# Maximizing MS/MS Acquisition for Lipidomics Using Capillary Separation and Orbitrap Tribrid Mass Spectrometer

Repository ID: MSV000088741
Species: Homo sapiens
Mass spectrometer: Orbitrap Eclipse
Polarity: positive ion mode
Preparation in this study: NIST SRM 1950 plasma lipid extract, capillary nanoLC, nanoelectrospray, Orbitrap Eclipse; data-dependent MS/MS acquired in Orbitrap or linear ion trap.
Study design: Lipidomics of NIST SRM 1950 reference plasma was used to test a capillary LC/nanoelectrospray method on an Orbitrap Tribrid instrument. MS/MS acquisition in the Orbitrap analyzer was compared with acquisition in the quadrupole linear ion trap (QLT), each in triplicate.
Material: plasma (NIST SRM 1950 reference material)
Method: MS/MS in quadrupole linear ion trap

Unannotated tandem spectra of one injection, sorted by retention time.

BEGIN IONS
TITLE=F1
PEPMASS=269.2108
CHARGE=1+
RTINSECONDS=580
99.058 100
54.925 36
57.019 19
251.091 13
123.073 11
121.047 10
69.073 10
80.953 10
83.050 9
95.062 8
109.079 8
195.101 8
135.085 8
133.104 7
71.104 7
97.105 6
111.019 6
209.196 6
181.029 5
107.032 5
125.031 5
165.101 5
149.156 5
137.081 5
233.102 5
241.004 5
85.090 4
105.083 4
113.125 4
163.109 4
173.008 4
191.060 3
197.019 3
147.055 3
145.056 3
167.074 3
END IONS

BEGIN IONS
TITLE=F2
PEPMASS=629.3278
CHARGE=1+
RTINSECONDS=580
371.290 100
260.026 90
123.138 68
529.327 68
202.029 42
102.073 38
328.187 31
216.023 31
184.207 31
246.126 24
324.165 20
428.184 16
429.267 16
284.194 13
385.203 12
528.375 11
489.228 11
415.333 10
331.144 8
83.974 8
214.242 7
166.187 7
356.702 7
80.977 6
161.935 6
302.263 6
121.156 6
167.961 6
312.091 6
298.137 5
342.203 5
414.979 5
182.118 5
611.375 5
293.099 5
119.012 5
END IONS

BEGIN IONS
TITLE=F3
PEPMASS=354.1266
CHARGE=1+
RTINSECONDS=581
253.085 100
142.046 56
84.054 21
123.139 18
209.996 18
279.104 18
87.009 17
88.095 16
221.145 15
102.067 14
274.226 13
336.212 12
159.020 11
200.081 9
99.076 9
324.177 9
100.997 8
202.079 8
226.903 8
185.119 8
95.038 7
102.947 6
170.081 6
56.969 6
143.140 6
193.149 6
83.043 5
310.068 5
182.113 5
307.310 5
203.022 5
222.118 5
97.086 4
294.006 4
306.294 4
217.888 4
END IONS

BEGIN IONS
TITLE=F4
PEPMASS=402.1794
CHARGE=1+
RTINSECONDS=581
99.032 100
123.155 46
100.018 37
226.066 30
296.196 29
225.091 27
240.095 20
143.028 20
222.040 19
201.995 19
197.014 18
255.155 18
239.221 14
221.095 14
385.212 13
171.120 12
329.127 12
203.072 11
124.083 11
300.173 11
81.027 10
184.091 10
314.319 10
137.059 9
138.082 9
258.131 9
284.124 9
195.117 9
166.986 8
343.178 8
313.993 8
149.012 8
210.995 7
295.003 7
129.000 7
84.038 7
END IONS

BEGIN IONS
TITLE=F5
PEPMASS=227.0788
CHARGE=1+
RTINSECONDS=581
54.906 100
83.028 54
73.019 21
95.102 12
109.072 11
209.147 10
68.997 8
81.074 7
123.055 7
57.001 7
84.991 7
107.098 6
97.123 5
149.079 5
90.943 5
151.159 4
135.112 4
125.162 4
84.013 4
181.128 4
210.240 3
92.987 3
67.036 3
71.063 3
191.177 3
99.015 3
111.138 3
139.113 3
126.087 3
153.091 2
209.862 2
164.155 2
86.021 2
171.066 2
167.071 2
163.006 2
END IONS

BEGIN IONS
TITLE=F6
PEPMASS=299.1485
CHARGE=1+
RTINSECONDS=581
281.154 100
165.046 20
135.112 11
117.132 10
69.041 7
163.040 7
107.032 6
164.039 4
123.069 4
111.097 4
195.115 4
83.017 4
85.072 3
95.093 3
56.968 3
129.051 3
133.112 3
81.081 3
54.967 3
67.039 3
109.082 2
253.230 2
145.068 2
147.090 2
159.040 2
99.060 2
149.130 2
281.789 2
217.149 2
115.099 2
167.076 2
257.179 1
84.116 1
137.095 1
138.995 1
239.139 1
END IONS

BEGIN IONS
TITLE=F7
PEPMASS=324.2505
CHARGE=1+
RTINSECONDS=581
250.189 100
202.049 20
81.104 13
123.118 12
144.957 11
102.089 7
306.182 7
58.965 6
163.989 5
101.027 5
97.032 5
95.064 5
143.044 5
84.021 5
114.980 5
99.016 4
130.974 4
56.969 4
113.029 3
57.934 3
289.220 3
137.068 2
87.005 2
67.046 2
69.011 2
264.075 2
121.036 2
85.055 2
154.918 2
288.093 1
109.059 1
183.988 1
132.138 1
82.993 1
54.897 1
202.791 1
END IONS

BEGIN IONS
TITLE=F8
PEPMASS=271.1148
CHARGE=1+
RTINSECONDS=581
253.141 100
197.106 69
213.134 63
145.092 46
211.076 40
159.108 38
171.070 34
123.079 33
81.026 32
121.045 31
133.099 29
156.982 29
169.071 27
95.063 27
131.086 24
57.070 22
185.123 22
183.091 21
104.975 20
97.090 19
142.002 17
147.073 17
107.068 16
161.029 15
225.177 14
138.982 14
143.052 14
188.980 14
93.032 13
229.156 13
54.951 13
215.045 13
227.026 12
88.104 12
199.030 12
134.977 12
END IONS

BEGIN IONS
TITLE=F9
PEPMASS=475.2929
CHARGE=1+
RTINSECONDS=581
123.077 100
216.050 100
439.328 80
202.042 77
184.227 46
215.062 35
403.883 34
143.054 33
81.089 25
285.216 25
159.058 25
360.121 24
346.135 24
84.045 21
250.096 20
322.017 20
100.110 19
260.041 17
391.747 17
102.109 16
124.076 15
140.118 15
356.205 14
57.929 14
298.300 13
261.110 13
133.026 13
119.027 12
217.029 12
409.241 11
457.006 11
197.013 11
284.162 10
145.033 10
463.922 10
404.328 10
END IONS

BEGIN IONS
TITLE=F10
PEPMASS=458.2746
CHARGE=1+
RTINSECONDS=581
258.126 100
202.130 76
123.117 53
119.041 16
102.106 15
201.134 13
202.992 7
145.037 7
81.048 7
143.007 7
97.033 7
387.107 7
358.192 7
193.038 6
412.140 6
161.887 6
184.062 5
95.129 5
439.954 5
398.314 5
185.086 5
133.035 5
391.746 5
134.988 5
124.977 5
84.038 5
440.410 5
426.133 5
139.081 5
357.010 5
285.107 5
142.106 4
372.198 4
243.882 4
199.246 4
198.071 4
END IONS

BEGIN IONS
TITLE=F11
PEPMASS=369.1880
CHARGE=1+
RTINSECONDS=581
299.070 100
149.037 100
166.990 84
327.145 42
281.012 23
226.245 15
123.151 13
91.107 9
72.956 7
225.032 7
295.178 6
351.153 6
237.070 6
282.847 6
286.194 5
323.246 5
209.060 5
205.014 5
181.091 5
84.034 5
121.048 4
132.991 4
309.231 4
95.073 4
109.108 4
333.195 4
223.066 4
111.055 4
164.971 4
201.984 4
169.194 3
298.321 3
168.192 3
183.036 3
153.141 3
99.098 3
END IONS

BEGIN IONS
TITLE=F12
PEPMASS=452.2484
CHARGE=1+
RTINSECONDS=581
123.125 100
202.079 87
284.833 71
216.157 66
184.016 50
143.088 41
159.069 38
284.234 34
98.999 31
355.965 31
250.128 23
81.014 22
97.064 20
124.116 20
215.166 16
380.974 16
392.290 15
115.070 15
370.782 15
94.989 14
166.149 13
391.811 13
113.041 13
228.016 13
246.129 13
384.751 12
264.869 12
434.120 12
193.078 11
407.436 11
56.913 11
324.183 11
346.037 10
111.004 10
141.103 10
416.265 10
END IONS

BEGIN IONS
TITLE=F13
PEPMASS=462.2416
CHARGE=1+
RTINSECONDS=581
358.982 100
298.213 45
429.057 41
133.078 20
341.040 19
149.005 16
84.075 16
119.001 13
72.999 13
123.137 12
91.056 12
166.983 10
147.026 10
166.161 10
445.128 9
225.027 5
216.234 5
129.095 5
358.372 5
297.182 4
222.984 4
102.080 4
135.082 4
81.011 3
68.943 3
293.143 3
324.960 3
124.024 3
311.010 3
202.117 3
111.038 3
343.181 3
97.095 3
284.119 3
317.882 3
444.427 3
END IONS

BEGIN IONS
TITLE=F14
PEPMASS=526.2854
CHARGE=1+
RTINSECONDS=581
375.893 100
102.132 80
476.330 70
202.106 52
334.741 43
123.078 40
184.151 31
84.061 21
284.238 21
485.352 18
426.308 18
385.358 16
284.764 15
100.082 15
285.268 12
402.294 11
99.085 10
216.058 9
81.094 9
113.121 8
97.031 8
456.172 8
467.221 7
455.025 7
166.110 7
367.348 7
245.062 6
115.100 6
101.090 6
298.291 6
143.153 6
347.765 6
326.164 6
83.040 6
128.070 6
425.741 5
END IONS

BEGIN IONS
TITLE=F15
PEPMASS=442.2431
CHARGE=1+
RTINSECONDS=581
216.156 100
123.158 81
202.033 52
335.248 50
102.142 47
228.119 37
184.116 36
284.219 26
285.246 25
58.928 24
81.017 24
284.801 24
84.105 20
143.083 19
99.126 17
159.098 15
100.100 15
217.077 14
250.003 12
260.024 12
392.328 12
385.136 11
124.094 11
115.103 11
184.811 11
334.652 10
117.067 10
119.046 10
242.047 9
246.172 9
389.214 9
265.017 9
203.043 9
234.174 9
175.094 9
193.155 8
END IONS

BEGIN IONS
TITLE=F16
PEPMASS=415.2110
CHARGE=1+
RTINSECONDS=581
216.107 100
202.126 72
119.076 63
123.133 52
120.045 44
159.026 14
284.101 10
142.984 10
81.038 8
144.970 7
84.103 7
176.067 6
102.125 6
242.139 4
298.199 4
161.972 4
98.993 4
184.070 4
100.065 4
57.039 3
398.302 3
72.949 3
381.051 3
179.206 3
133.006 3
84.984 3
121.157 3
124.081 3
129.024 3
101.030 3
345.265 3
111.127 2
115.037 2
113.084 2
75.992 2
346.299 2
END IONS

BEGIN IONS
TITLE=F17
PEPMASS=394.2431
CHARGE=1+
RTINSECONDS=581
394.239 100
123.156 50
209.193 40
202.090 39
81.022 18
98.987 17
97.071 15
111.027 13
376.220 12
114.855 12
143.086 11
135.040 11
84.089 11
113.063 10
100.977 9
109.133 9
284.237 9
284.894 8
193.167 8
216.110 8
213.044 7
83.038 7
84.975 7
265.066 7
95.088 6
69.061 6
335.228 6
215.082 6
87.998 6
145.034 6
124.084 6
288.990 6
57.906 5
142.139 5
126.939 5
324.177 5
END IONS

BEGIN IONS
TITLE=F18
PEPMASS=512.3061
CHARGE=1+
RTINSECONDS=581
184.076 100
101.066 95
123.023 78
202.025 44
97.051 37
99.054 36
115.030 26
494.134 21
102.081 21
85.011 18
81.038 18
227.255 18
441.018 17
87.025 17
132.996 16
144.173 16
214.236 16
285.269 15
298.164 15
119.086 15
111.086 14
159.011 14
216.229 14
145.054 14
465.981 13
355.969 13
95.106 13
459.238 13
417.151 12
215.063 12
312.101 12
104.022 12
368.824 12
69.054 11
423.385 11
284.130 11
END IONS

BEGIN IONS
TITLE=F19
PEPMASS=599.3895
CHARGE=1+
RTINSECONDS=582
498.374 100
184.222 74
246.098 70
202.145 68
102.083 62
476.314 62
123.122 58
334.746 52
119.077 47
375.817 45
447.719 35
84.033 32
216.097 25
464.250 23
382.212 21
101.063 21
285.269 20
325.656 18
347.710 17
324.142 16
406.733 16
485.215 16
548.276 16
364.194 16
458.264 14
354.222 13
328.214 13
96.920 13
80.968 12
225.190 11
145.001 11
580.235 11
585.413 11
166.146 11
283.929 11
384.351 10
END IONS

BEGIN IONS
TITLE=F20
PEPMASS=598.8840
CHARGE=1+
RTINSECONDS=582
476.823 100
123.150 91
102.043 88
202.087 86
335.297 68
246.092 63
285.275 57
548.825 50
84.101 49
485.174 45
448.256 43
376.204 43
216.135 43
184.139 42
284.094 41
284.805 39
498.764 35
407.233 31
426.780 27
328.257 27
567.485 24
203.100 20
170.091 18
346.888 18
530.290 18
476.351 18
528.760 17
447.511 16
526.856 16
265.162 16
411.311 15
325.761 15
385.029 15
526.406 15
448.651 15
166.044 15
END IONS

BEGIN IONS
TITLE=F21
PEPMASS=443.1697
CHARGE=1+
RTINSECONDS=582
132.978 100
239.072 60
221.023 51
123.022 36
119.125 34
149.024 20
147.024 17
142.897 17
163.067 16
102.080 16
81.061 15
202.109 14
255.084 14
167.041 13
73.038 13
425.153 12
343.110 11
298.967 11
156.012 10
197.041 10
74.065 10
284.798 10
82.977 9
217.117 9
285.208 9
99.013 9
355.020 8
216.162 8
68.986 8
237.136 8
181.030 8
184.222 7
91.015 7
111.042 7
135.060 7
84.085 6
END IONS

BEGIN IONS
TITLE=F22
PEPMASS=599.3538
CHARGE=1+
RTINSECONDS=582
184.137 100
298.136 93
216.049 88
385.281 60
102.030 39
123.105 35
499.328 33
202.076 22
302.143 20
84.096 17
166.193 12
285.301 9
467.312 9
477.322 9
86.054 6
81.056 6
241.983 5
459.226 5
246.103 5
376.652 5
159.008 5
498.190 4
284.241 4
448.754 4
324.307 4
486.179 4
485.211 4
133.099 4
311.078 3
341.285 3
581.376 3
411.188 3
342.149 3
335.227 3
367.360 3
161.936 3
END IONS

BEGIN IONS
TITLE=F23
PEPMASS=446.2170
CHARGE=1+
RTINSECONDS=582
98.992 100
359.931 63
133.026 51
123.126 40
202.132 36
149.047 35
147.051 34
68.931 27
90.999 27
358.905 26
342.007 21
203.122 21
72.952 21
135.030 20
128.999 19
102.038 18
119.971 18
111.040 15
246.001 15
84.063 14
149.969 14
167.054 13
83.031 12
204.046 12
57.007 11
81.002 11
143.077 10
216.178 10
284.853 10
145.033 9
85.033 9
134.065 9
299.012 8
158.961 8
284.316 8
359.272 8
END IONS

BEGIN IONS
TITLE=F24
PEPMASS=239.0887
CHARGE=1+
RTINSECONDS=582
221.082 100
56.937 58
91.035 52
123.126 51
105.085 46
179.070 43
109.051 35
95.070 34
89.053 33
73.080 30
193.105 30
133.070 28
197.064 27
137.085 27
165.056 24
119.103 23
81.020 22
83.029 21
111.107 20
97.062 20
55.006 19
59.000 17
162.989 17
135.100 16
211.079 16
68.996 16
161.146 16
107.101 15
151.013 15
175.049 15
147.041 15
67.012 13
85.036 13
139.045 12
181.117 12
99.026 11
END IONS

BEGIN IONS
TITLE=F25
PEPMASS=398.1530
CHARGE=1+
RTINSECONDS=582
253.064 100
279.097 17
123.119 14
202.169 7
172.006 7
61.940 7
97.109 7
99.111 6
113.003 5
59.069 5
184.114 5
380.159 5
101.049 5
81.049 5
210.097 4
83.098 4
111.025 3
71.012 3
121.047 3
158.939 3
221.078 3
216.005 3
102.123 3
326.886 3
57.056 3
95.091 3
205.995 3
109.080 3
86.009 3
175.102 2
242.192 2
85.078 2
124.986 2
145.043 2
142.000 2
351.247 2
END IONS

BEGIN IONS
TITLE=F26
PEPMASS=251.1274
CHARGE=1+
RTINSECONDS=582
58.888 100
149.010 30
99.009 26
233.092 24
56.962 20
95.127 14
123.103 14
121.047 10
191.058 10
109.060 9
120.113 9
133.068 8
107.120 8
153.003 8
163.009 7
205.124 7
135.174 7
117.007 7
83.064 7
81.096 6
97.126 6
193.075 6
195.174 6
144.888 6
172.968 6
175.014 6
164.925 6
209.036 6
84.975 5
137.090 5
177.057 5
111.074 5
69.077 5
147.099 5
93.044 5
159.097 5
END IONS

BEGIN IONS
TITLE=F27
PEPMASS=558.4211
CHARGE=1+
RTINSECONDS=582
59.026 100
117.049 62
175.144 39
123.147 36
119.031 28
233.033 20
216.232 19
540.301 16
344.283 15
115.040 12
99.101 11
96.979 11
113.044 10
101.017 10
392.392 10
101.953 10
291.202 10
144.999 9
202.126 9
347.334 9
526.183 8
80.943 8
329.366 8
133.125 7
402.113 7
541.104 7
406.175 7
375.727 6
125.145 6
95.044 6
130.951 6
517.346 6
228.277 6
83.013 6
86.062 6
139.055 6
END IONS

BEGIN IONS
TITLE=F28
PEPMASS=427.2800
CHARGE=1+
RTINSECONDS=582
203.113 100
185.085 30
139.131 29
71.023 14
216.188 14
121.125 13
202.102 12
123.150 11
56.989 8
143.097 6
81.051 6
250.176 6
355.993 6
184.145 4
149.056 3
391.765 3
159.080 3
167.100 2
285.253 2
157.070 2
69.059 2
284.036 2
384.767 2
291.259 2
95.112 2
111.075 2
102.121 2
58.004 1
119.076 1
145.060 1
133.091 1
140.134 1
324.316 1
245.142 1
380.310 1
416.198 1
END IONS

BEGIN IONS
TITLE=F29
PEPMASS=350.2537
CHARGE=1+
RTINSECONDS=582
171.109 100
202.037 60
184.123 58
143.076 55
123.107 51
216.110 34
133.068 30
250.112 23
144.981 21
81.087 21
185.104 20
115.047 19
84.005 19
99.036 18
158.995 17
84.997 15
243.135 15
135.022 13
102.092 13
97.096 13
332.029 13
186.118 12
101.011 11
324.258 10
67.055 10
218.235 10
111.072 8
105.143 8
109.026 8
245.167 8
148.074 8
228.127 8
128.100 8
56.991 7
147.055 7
57.926 7
END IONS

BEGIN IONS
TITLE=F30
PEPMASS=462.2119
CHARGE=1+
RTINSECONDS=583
359.023 100
429.095 36
298.183 32
341.055 21
133.044 18
72.993 14
166.987 11
149.043 11
91.077 11
119.038 9
147.057 9
123.096 9
166.136 7
84.101 7
445.058 5
343.000 5
223.077 4
111.034 4
129.002 4
224.987 4
202.101 4
297.206 3
444.463 3
284.935 3
311.074 3
299.017 3
102.125 3
134.091 3
184.142 3
135.076 3
68.989 2
143.002 2
81.017 2
248.041 2
427.102 2
315.127 2
END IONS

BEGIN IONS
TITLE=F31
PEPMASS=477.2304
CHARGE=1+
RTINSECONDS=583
370.125 100
296.144 82
225.055 80
300.088 74
240.097 69
239.131 66
221.124 63
222.030 55
149.092 55
298.991 53
226.027 50
295.154 46
167.030 45
123.086 39
250.098 30
136.984 24
439.384 23
133.087 23
150.026 22
197.068 18
355.981 18
124.134 17
285.063 16
168.002 16
269.193 15
369.007 15
281.023 14
100.032 14
459.170 14
73.017 13
313.154 13
99.078 13
119.030 12
419.107 12
313.864 11
329.005 11
END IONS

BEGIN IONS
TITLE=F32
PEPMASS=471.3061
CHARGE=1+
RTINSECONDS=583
102.066 100
371.259 52
123.146 27
331.123 14
324.252 12
202.064 11
424.362 10
184.094 9
302.166 9
84.036 5
128.090 5
81.027 4
162.003 3
452.985 3
284.275 3
170.120 3
125.021 2
61.961 2
83.078 2
285.079 2
164.950 2
228.278 2
86.005 2
453.356 2
209.173 2
85.062 2
55.978 1
415.319 1
122.093 1
124.113 1
103.057 1
454.108 1
203.002 1
216.020 1
145.061 1
193.037 1
END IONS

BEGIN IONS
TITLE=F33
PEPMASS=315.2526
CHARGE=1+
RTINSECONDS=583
133.029 100
139.144 65
203.052 61
84.978 59
148.967 58
102.070 57
91.069 41
81.060 35
121.034 33
202.095 27
92.040 26
193.090 25
57.015 25
255.135 23
68.989 22
145.046 21
227.034 21
226.017 20
297.104 20
97.053 20
246.187 20
185.012 20
111.064 19
71.085 18
99.109 17
62.025 16
95.048 16
86.051 15
93.020 14
215.182 14
118.977 14
241.133 14
150.991 13
187.171 13
143.048 13
87.991 13
END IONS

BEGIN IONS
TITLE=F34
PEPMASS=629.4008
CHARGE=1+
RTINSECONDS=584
371.227 100
260.110 60
123.131 53
184.104 32
102.055 32
202.101 30
529.239 28
328.230 25
429.285 16
216.134 16
385.258 16
246.099 16
489.192 11
415.252 10
324.338 8
331.231 7
323.995 6
84.045 6
460.174 6
284.935 6
446.289 5
397.109 5
119.119 5
228.164 4
302.202 4
309.145 4
166.183 4
427.202 4
286.129 3
220.066 3
528.407 3
162.034 3
471.298 3
384.102 3
214.078 3
582.385 3
END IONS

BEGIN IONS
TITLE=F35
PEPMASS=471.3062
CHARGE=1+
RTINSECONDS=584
216.108 100
258.203 90
102.080 55
123.125 55
372.251 26
124.143 12
119.083 11
103.100 11
184.127 10
284.287 9
133.031 9
425.297 9
445.784 9
332.183 8
202.159 8
81.034 8
371.263 8
159.030 7
101.053 7
302.211 6
176.047 6
97.066 6
84.043 6
325.172 6
201.131 5
89.042 5
285.155 5
334.712 5
99.075 5
298.253 5
185.162 5
401.289 4
284.724 4
110.997 4
437.169 4
303.106 4
END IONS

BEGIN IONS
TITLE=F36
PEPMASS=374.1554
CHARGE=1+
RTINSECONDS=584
176.085 100
210.192 37
123.047 18
202.124 15
356.160 9
81.101 9
102.076 7
147.988 7
184.137 6
84.003 6
58.030 5
213.139 5
95.071 5
111.008 5
143.133 5
99.086 4
171.045 4
97.005 4
73.008 4
358.081 4
216.005 4
177.040 4
286.142 4
91.036 4
288.057 3
100.099 3
284.335 3
142.077 3
115.020 3
324.308 3
144.973 3
339.137 3
287.024 3
56.990 3
321.145 3
211.122 3
END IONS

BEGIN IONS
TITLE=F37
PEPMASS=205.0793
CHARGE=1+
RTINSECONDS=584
166.028 100
164.011 32
165.048 21
162.971 11
57.031 8
147.074 7
189.166 7
149.068 7
161.023 6
133.096 6
89.055 6
123.150 5
119.059 5
178.983 4
151.133 4
54.907 4
109.081 4
121.067 4
80.939 4
69.039 3
91.101 3
192.023 3
135.082 3
82.982 3
106.978 2
73.010 2
166.993 2
67.018 2
137.104 2
93.073 2
96.996 2
143.141 1
145.066 1
85.098 1
161.954 1
58.991 1
END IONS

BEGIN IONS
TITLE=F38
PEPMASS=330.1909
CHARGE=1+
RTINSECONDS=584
123.076 100
115.007 87
85.042 51
91.016 46
190.025 33
80.977 28
166.147 27
148.969 26
99.033 25
74.083 24
86.102 22
267.075 21
56.982 21
72.091 17
198.089 17
271.074 17
109.006 16
295.266 16
277.135 16
84.090 16
249.142 16
230.131 15
94.996 14
101.031 13
102.105 13
241.000 10
168.119 10
248.119 10
202.115 10
255.985 10
195.130 9
151.004 9
224.980 9
171.991 9
312.200 9
116.078 9
END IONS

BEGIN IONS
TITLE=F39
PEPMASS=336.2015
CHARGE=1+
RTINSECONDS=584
123.137 100
96.912 80
95.065 65
115.025 61
101.039 58
85.098 54
202.042 53
99.022 51
122.086 49
318.106 44
57.005 44
80.991 43
184.026 37
143.002 35
109.068 33
130.879 31
111.091 30
113.072 29
149.073 29
120.954 28
170.984 28
54.952 27
203.090 26
144.987 26
125.100 25
102.131 24
83.044 24
84.049 23
57.953 23
151.042 22
124.062 20
138.159 20
59.055 20
303.136 20
301.135 19
149.945 19
END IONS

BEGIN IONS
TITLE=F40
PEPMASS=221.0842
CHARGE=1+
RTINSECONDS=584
148.985 100
91.035 12
73.022 9
205.043 9
177.024 8
163.055 8
93.029 8
56.923 7
121.096 6
181.080 5
95.043 5
123.080 5
167.020 5
109.118 5
209.041 5
135.093 4
208.094 4
145.073 3
107.018 3
54.975 3
81.084 3
68.967 3
119.043 3
75.023 3
195.078 3
159.051 3
44.926 2
111.067 2
137.144 2
97.087 2
105.018 2
165.080 2
147.025 2
91.997 2
83.046 2
62.915 2
END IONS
